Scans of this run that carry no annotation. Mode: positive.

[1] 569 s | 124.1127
107.0888 (8), 107.9981 (6), 124.1133 (100)

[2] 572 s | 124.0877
80.0069 (6), 124.0874 (100)

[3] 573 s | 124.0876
96.0285 (10), 124.0872 (100)

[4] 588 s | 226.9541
90.9767 (80), 114.9503 (54), 116.9755 (60), 118.9707 (34), 134.9570 (54), 141.9792 (39), 145.9555 (43), 158.9677 (75), 161.9997 (77), 163.9629 (52), 179.9834 (100), 184.9886 (37), 187.9803 (51)

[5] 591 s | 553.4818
111.1198 (5), 151.9815 (6), 158.9664 (7), 216.9296 (5), 298.3554 (6), 334.2054 (6), 352.8071 (5), 356.9792 (5), 367.1508 (5), 393.2150 (5), 423.0874 (5), 432.8549 (6), 462.7064 (5), 493.9596 (5), 537.0057 (5), 550.6327 (12), 551.6235 (11), 553.4825 (100)

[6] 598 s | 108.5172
87.0033 (37), 88.9999 (10), 89.9420 (10), 90.9496 (10), 94.0105 (11), 95.0349 (11), 96.0085 (28), 97.0101 (10), 98.0128 (100), 98.9604 (5), 99.0138 (9), 99.0494 (4), 100.0162 (11), 105.0149 (9), 105.1372 (4), 106.0135 (8), 107.0147 (9)

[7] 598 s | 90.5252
77.9972 (11), 79.0167 (70), 80.9962 (13), 81.1126 (10), 87.0017 (13), 88.0209 (100), 88.9996 (11)

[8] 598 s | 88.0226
74.9359 (66), 78.0025 (55), 79.0180 (47), 86.0060 (47), 88.0230 (100)

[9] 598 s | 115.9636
74.9411 (12), 90.9441 (13), 91.9955 (12), 92.9955 (14), 96.9436 (11), 97.9937 (13), 98.9624 (13), 104.0069 (12), 104.0271 (12), 109.0210 (11), 115.9628 (100)

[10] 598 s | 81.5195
79.0167 (100), 79.5190 (32)

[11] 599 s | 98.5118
77.9990 (8), 78.9982 (5), 79.0172 (13), 81.9383 (5), 87.0030 (100), 88.0037 (16), 88.0213 (21), 90.0080 (4), 92.1291 (5), 96.0090 (54), 97.0114 (26)

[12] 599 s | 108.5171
77.0014 (9), 77.9973 (9), 81.0624 (8), 86.0078 (22), 86.9433 (9), 87.0030 (100), 89.0112 (9), 90.9465 (28), 96.0109 (26), 97.0004 (9), 97.9932 (6), 98.0138 (61), 99.0316 (5), 99.9477 (7), 100.0730 (8), 100.1299 (7), 104.0150 (9), 105.0139 (10)

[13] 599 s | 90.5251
79.0170 (31), 85.0719 (10), 87.0033 (55), 88.0060 (26), 88.0223 (100), 89.0012 (23)

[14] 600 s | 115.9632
74.9342 (32), 76.0015 (54), 87.0026 (32), 97.9526 (28), 106.9407 (38), 107.9505 (19), 113.9366 (40), 113.9613 (75), 114.0215 (9), 115.9641 (100)

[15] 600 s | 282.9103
126.9641 (13), 172.8638 (18), 190.8703 (43), 191.8767 (20), 200.8656 (16), 208.8839 (30), 213.8884 (32), 218.8673 (35), 219.8752 (23), 228.8621 (19), 231.8979 (38), 232.9001 (15), 236.8779 (37), 241.8844 (19), 249.9081 (19), 254.8975 (20), 259.8951 (100), 261.8871 (19)

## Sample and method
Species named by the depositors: Homo sapiens
Mass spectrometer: maXis
Preparation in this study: Products extracted in 50:50 ethanol/water, dried, resuspended with internal standards (fluconazole, amitriptyline); UPLC C18 column, maXis Q-TOF, positive ESI, data-dependent MS/MS, m/z 80-2000.
Method: UPLC-Q-TOF maXis positive mode
Material: personal beauty product
Title: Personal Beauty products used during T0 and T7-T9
